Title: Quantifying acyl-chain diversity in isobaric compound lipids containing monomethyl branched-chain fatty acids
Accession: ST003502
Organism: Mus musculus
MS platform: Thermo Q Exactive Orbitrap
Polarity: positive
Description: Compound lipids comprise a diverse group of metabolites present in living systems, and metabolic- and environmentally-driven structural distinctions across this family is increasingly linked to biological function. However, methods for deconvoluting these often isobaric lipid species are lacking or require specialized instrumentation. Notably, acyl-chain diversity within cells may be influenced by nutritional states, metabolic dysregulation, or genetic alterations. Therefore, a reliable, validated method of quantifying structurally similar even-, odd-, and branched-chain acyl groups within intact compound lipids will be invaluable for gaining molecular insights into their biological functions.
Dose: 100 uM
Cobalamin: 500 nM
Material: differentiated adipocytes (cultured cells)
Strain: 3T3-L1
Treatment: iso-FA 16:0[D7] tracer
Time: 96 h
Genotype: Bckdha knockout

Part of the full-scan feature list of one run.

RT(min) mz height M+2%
17.29 850.784 1.3e6 -
17.29 820.738 1.3e6 -
17.29 824.767 8.6e5 12
17.29 846.754 6.5e5 -
17.29 836.769 6.3e5 -
17.29 876.800 5.8e5 -
17.29 834.754 4.9e5 -
17.29 794.722 4.4e5 -
17.29 874.785 4.3e5 -
17.29 808.738 3.9e5 -
17.29 878.814 3.7e5 -
17.29 864.800 3.7e5 29
17.29 862.785 3.7e5 -
17.42 822.753 2.8e6 -
17.42 848.769 2.3e6 -
17.42 820.738 2.0e6 -
17.42 850.784 1.9e6 27
17.42 836.769 1.0e6 -
17.42 846.754 9.8e5 -
17.42 834.754 9.0e5 -
17.42 876.800 8.4e5 -
17.42 794.722 7.8e5 -
17.42 808.737 6.7e5 -
17.42 874.785 6.4e5 -
17.42 862.785 5.8e5 -
17.42 864.800 5.5e5 30
17.42 818.722 4.9e5 -
17.42 796.737 4.6e5 -
17.42 810.752 3.9e5 -
17.42 792.707 3.5e5 -
17.47 752.521 3.7e5 -
17.51 421.284 4.4e5 -
17.51 822.754 6.6e5 -
17.57 820.738 6.7e5 -
17.57 824.768 4.1e5 -
17.60 800.519 7.4e5 -
17.62 728.522 6.9e5 -
17.63 801.523 3.7e5 -
17.64 822.753 2.0e6 -
17.64 848.769 1.5e6 -
17.64 850.784 1.4e6 -
17.64 820.738 1.4e6 -
17.64 836.769 7.4e5 -
17.64 846.754 7.2e5 -
17.64 876.800 6.4e5 -
17.64 794.722 5.3e5 -
17.64 834.754 5.0e5 -
17.64 874.785 4.9e5 -
17.64 808.737 4.8e5 -
17.64 878.814 4.1e5 -
17.64 862.785 4.0e5 -
17.64 864.800 3.9e5 -
17.64 818.722 3.6e5 -
17.64 556.529 3.6e5 -
17.64 796.737 3.3e5 -
17.65 401.411 1.2e6 4
17.68 822.753 1.4e6 -
17.68 848.769 1.2e6 -
17.68 820.738 1.1e6 -
17.68 850.784 1.0e6 28
17.68 824.768 6.8e5 -
17.68 846.754 5.0e5 -
17.68 876.801 4.7e5 -
17.68 834.754 4.7e5 -
17.68 836.769 4.6e5 -
17.68 794.722 4.4e5 -
17.68 874.785 3.6e5 -
17.73 822.754 3.5e6 -
17.73 848.769 2.8e6 -
17.73 820.738 2.6e6 -
17.73 850.784 2.6e6 28
17.73 836.769 1.3e6 -
17.73 846.753 1.1e6 -
17.73 876.800 1.1e6 -
17.73 834.754 1.0e6 -
17.73 794.722 9.3e5 -
17.73 808.738 8.4e5 -
17.73 862.785 7.3e5 -
17.73 874.785 7.1e5 -
17.73 818.723 6.8e5 -
17.73 864.800 6.6e5 26
17.73 878.815 6.6e5 25
17.73 796.738 5.6e5 -
17.73 810.753 4.6e5 -
17.73 792.707 4.6e5 -
17.73 597.487 4.5e5 -
17.73 806.722 3.7e5 -
17.73 896.768 3.5e5 -
17.78 822.753 2.6e6 -
17.78 848.769 2.1e6 -
17.78 820.738 2.1e6 -
17.78 850.784 1.8e6 27
17.78 824.768 1.4e6 -
17.78 846.754 9.3e5 -
17.78 836.769 8.8e5 -
17.78 876.801 8.5e5 -
17.78 834.754 7.7e5 -
17.78 794.722 7.4e5 -
17.78 717.554 7.3e5 12
17.78 874.785 6.0e5 -
17.78 862.784 5.8e5 -
17.78 808.738 5.7e5 -
17.78 818.723 5.5e5 -
17.78 878.815 5.3e5 -
17.78 864.800 4.9e5 -
17.78 796.737 4.6e5 -
17.78 520.435 4.3e5 -
17.78 792.706 3.7e5 -
17.78 810.752 3.6e5 -
17.78 425.362 3.4e5 -
17.80 472.435 2.7e6 5
17.80 493.407 1.4e6 -
17.81 500.467 3.3e5 -
17.82 427.378 3.7e6 4
17.82 469.328 1.7e6 -
17.82 449.360 1.3e6 -
17.82 315.253 5.3e5 -
17.82 444.404 4.8e5 -
17.84 822.754 1.2e6 -
17.84 848.769 1.0e6 -
17.84 850.785 9.8e5 26
17.84 820.739 8.6e5 -
17.84 824.768 6.0e5 -
17.84 836.769 5.1e5 -
17.84 470.332 5.1e5 -
17.84 876.800 4.8e5 -
17.84 534.451 4.5e5 -
17.84 846.754 4.3e5 -
17.84 834.754 3.7e5 -
17.86 547.472 3.8e5 -
17.87 859.605 4.7e5 -
17.90 736.491 2.7e6 13
17.90 758.472 8.7e5 12
17.91 711.566 7.4e5 13
17.91 780.454 4.8e5 14
18.00 850.784 3.7e6 27
18.00 836.769 2.0e6 -
18.00 846.754 1.9e6 -
18.00 876.800 1.8e6 -
18.00 834.754 1.6e6 -
18.00 794.722 1.5e6 -
18.00 808.738 1.3e6 -
18.00 874.785 1.2e6 -
18.00 862.785 1.2e6 -
18.00 818.723 1.2e6 -
18.00 864.800 1.0e6 27
18.00 796.737 9.6e5 -
18.00 878.815 9.5e5 21
18.00 792.707 8.5e5 -
18.00 810.753 7.2e5 -
18.00 896.769 5.8e5 -
18.00 806.723 5.7e5 -
18.00 890.816 4.9e5 -
18.00 904.831 3.9e5 -
18.00 902.816 3.7e5 -
18.00 870.754 3.6e5 -
18.00 825.694 3.4e5 -
18.00 827.708 3.4e5 -
18.02 512.503 2.7e6 6
18.02 678.506 6.8e5 11
18.03 675.543 3.7e6 9
18.03 697.525 1.0e6 10
18.03 506.420 5.3e5 -
18.03 597.487 3.9e5 10
18.05 804.552 3.6e6 13
18.05 826.535 6.0e5 15
18.08 429.372 3.9e5 -
18.10 339.289 5.9e5 -
18.10 311.257 5.0e5 -
18.10 822.753 5.8e5 -
18.10 848.769 5.2e5 -
18.10 850.784 4.6e5 -
18.10 820.738 4.2e5 -
18.15 726.504 2.0e6 9
18.18 739.513 3.7e5 -
18.18 791.527 3.6e5 -
18.20 822.753 5.2e5 -
18.20 848.769 4.9e5 -
18.20 850.784 4.2e5 -
18.20 820.737 4.1e5 -
18.21 776.518 3.7e5 -
18.22 754.533 3.3e6 12
18.22 759.562 7.9e5 -
18.23 769.496 7.1e5 -
18.23 810.478 5.2e5 52
18.23 1453.069 3.3e5 53
18.24 821.510 6.6e5 -
18.25 1482.050 1.5e6 44
18.26 1460.068 2.4e6 46
18.26 768.492 1.4e6 -
18.26 820.507 1.3e6 -
18.26 753.020 7.7e5 -
18.26 1117.283 4.9e5 -
18.28 1175.700 3.6e5 -
18.28 1510.086 3.5e5 50
18.29 1153.719 6.3e5 -
18.29 830.569 5.0e5 28
18.32 802.534 3.6e6 -
18.32 461.362 6.1e5 -
18.34 822.752 2.6e6 -
18.34 848.769 2.1e6 -
18.34 850.784 2.1e6 -
18.34 820.737 1.7e6 -
18.34 836.769 9.4e5 -
18.34 846.753 9.3e5 -
18.34 784.488 9.3e5 15
18.34 876.799 8.8e5 -
18.34 834.754 6.9e5 -
18.34 808.737 5.8e5 -
18.34 878.815 5.6e5 -
18.34 712.490 5.3e5 -
18.37 807.572 8.8e5 -
18.40 822.754 8.4e5 -
18.40 848.770 7.3e5 -
18.40 820.738 7.1e5 -
18.40 850.784 6.7e5 -
18.40 824.768 4.7e5 -
18.40 810.584 4.2e5 -
18.42 809.579 9.7e5 -
18.43 608.464 4.1e5 -
18.44 720.496 3.4e5 -
18.47 531.407 8.6e5 -
18.47 725.581 4.1e5 -
18.48 759.562 4.1e5 -
18.51 778.535 2.6e6 -
18.51 592.613 3.4e5 -
18.52 732.454 1.0e6 -
18.53 710.472 3.5e6 -
18.53 610.576 4.3e5 -
18.54 547.472 7.2e5 -
18.56 481.472 4.7e5 -
18.57 692.522 1.0e6 -
18.57 782.471 4.6e5 -
18.60 760.488 1.9e6 -
18.60 711.540 1.7e6 11
18.60 822.753 1.6e6 -
18.60 848.769 1.2e6 -
18.60 820.738 1.1e6 -
18.60 850.784 1.0e6 29
18.60 846.753 6.3e5 -
18.60 876.800 5.2e5 -
18.60 836.768 5.2e5 -
18.60 834.753 4.8e5 -
18.60 704.522 4.4e5 -
18.60 794.722 4.2e5 -
18.60 878.815 3.6e5 -
18.60 874.784 3.6e5 -
18.61 703.574 6.1e5 12
18.61 818.508 5.7e5 -
18.63 764.522 6.0e5 -
18.64 828.550 1.2e6 19
18.66 1194.817 2.0e6 34
18.66 575.503 1.5e6 11
18.66 1222.847 7.5e5 32
18.66 1199.773 3.7e5 32
18.67 720.624 1.5e6 10
18.67 859.532 9.9e5 17
18.67 881.514 9.5e5 16
18.67 876.559 7.0e5 19
18.67 741.519 4.0e5 -
18.73 907.530 1.2e6 17
18.73 885.548 1.1e6 19
18.73 902.575 8.5e5 -
18.73 929.512 3.7e5 12
18.74 741.551 1.4e6 12
18.74 768.553 1.1e6 13
18.76 714.507 2.8e6 11
18.76 687.558 1.0e6 -
18.76 766.531 8.9e5 -
18.76 673.542 7.2e5 16
18.76 586.438 7.1e5 7
18.76 714.542 3.6e5 -
18.79 813.612 3.5e6 14
18.79 764.559 7.9e5 -
18.79 835.594 6.5e5 18
18.79 736.488 5.2e5 -
18.80 763.597 1.7e6 12
18.80 549.487 6.9e5 -
18.82 746.511 5.3e5 17
18.82 785.578 3.5e5 14
18.85 822.753 1.8e6 -
18.85 848.769 1.4e6 -
18.85 850.784 1.3e6 27
18.85 820.738 1.2e6 -
18.85 824.768 8.8e5 -
18.85 836.769 6.1e5 -
18.85 876.800 5.9e5 -
18.85 846.754 5.2e5 -
18.85 834.753 4.9e5 -
18.85 794.722 4.7e5 -
18.85 862.785 4.3e5 -
18.85 864.800 4.2e5 -
18.85 878.815 4.1e5 -
18.85 808.738 3.9e5 -
18.85 874.785 3.9e5 -
18.88 735.563 2.8e6 10
18.88 760.487 1.3e6 10
18.88 771.602 9.8e5 -
18.88 712.576 4.8e5 -
18.88 782.470 3.8e5 -
18.91 822.753 2.6e6 -
18.91 850.784 1.9e6 27
18.91 848.769 1.9e6 -
18.91 820.738 1.9e6 -
18.91 732.600 1.7e6 13
18.91 824.767 1.2e6 -
18.91 836.768 9.3e5 -
18.91 876.800 8.7e5 -
18.91 846.753 8.7e5 -
18.91 834.753 7.1e5 -
18.91 786.503 6.9e5 16
18.91 862.784 5.9e5 -
18.91 818.723 5.4e5 -
18.91 838.782 4.4e5 -
18.91 716.557 4.3e5 -
18.91 708.511 3.9e5 17
18.91 796.736 3.6e5 -
18.91 745.585 3.4e5 26
18.91 865.803 3.4e5 -
18.92 730.538 1.6e6 -
18.95 768.621 6.5e5 11
18.97 777.552 1.2e6 -
18.97 795.570 4.7e5 -
18.98 1478.187 3.3e6 43
18.98 828.550 2.6e6 23
18.98 1545.158 1.0e6 47
18.98 1500.168 1.0e6 42
18.98 770.567 8.2e5 -
18.98 762.079 6.7e5 -
18.98 685.624 5.2e5 14
18.98 760.572 3.7e5 -
18.98 1567.138 3.6e5 58
18.98 745.633 3.3e5 -
19.00 339.289 1.4e6 -
19.00 696.496 6.4e5 -
19.00 570.546 4.6e5 -
19.00 1495.142 4.4e5 70
19.01 1528.204 5.9e5 51
19.03 811.594 2.5e6 -
19.03 778.532 1.4e6 -
19.03 702.507 7.6e5 -
19.03 788.605 6.6e5 -
19.03 854.564 6.3e5 -
19.03 601.519 3.4e5 -
19.04 804.550 1.8e6 -
19.04 625.518 1.3e6 14
19.04 522.596 1.0e6 11
19.04 820.738 3.8e5 -
19.04 902.574 3.5e5 -
19.06 786.541 6.9e5 -
19.06 773.615 5.3e5 -
19.07 815.628 3.1e6 12
19.07 728.519 2.5e6 -
19.07 793.545 5.7e5 -
19.08 722.511 1.4e6 15
19.08 672.496 4.3e5 -
19.10 1409.099 1.5e6 40
19.10 1428.124 1.5e6 36
19.10 741.529 1.2e6 -
19.10 862.623 7.5e5 -
19.10 1077.341 5.0e5 -
19.11 1442.165 1.3e6 37
19.11 794.569 1.0e6 -
19.11 721.584 8.7e5 -
19.11 1439.084 8.6e5 -
19.13 1457.103 1.3e6 39
19.14 1471.143 2.5e6 36
19.14 1486.073 9.8e5 -
19.14 734.642 6.7e5 -
19.14 822.753 6.5e5 -
19.14 554.477 5.7e5 -
19.16 1461.139 1.5e6 55
19.16 584.560 4.6e5 -
19.17 570.546 1.2e6 -
19.17 1485.133 5.1e5 -
19.17 245.083 4.7e5 -
19.17 1474.150 4.0e5 -
19.19 1497.160 1.5e6 38
19.20 738.645 2.7e6 -
19.20 752.557 3.8e5 -
19.20 519.440 3.5e5 -
19.21 1496.067 8.2e5 67
19.21 752.524 5.3e5 -
19.23 1564.130 1.4e6 -
19.23 797.616 6.9e5 -
19.23 1512.094 5.2e5 -
19.23 1523.173 4.0e5 -
19.24 766.573 1.3e6 19
19.24 1522.082 8.7e5 -
19.24 1537.101 3.5e5 -
19.26 1566.143 1.7e6 37
19.26 792.589 1.6e6 -
19.26 1590.146 7.1e5 73
19.27 804.550 3.0e6 -
19.27 786.503 5.5e5 -
19.27 777.613 5.4e5 -
19.27 778.574 3.7e5 -
19.29 834.600 3.7e6 17
19.29 714.506 7.8e5 -
19.30 830.566 1.8e6 -
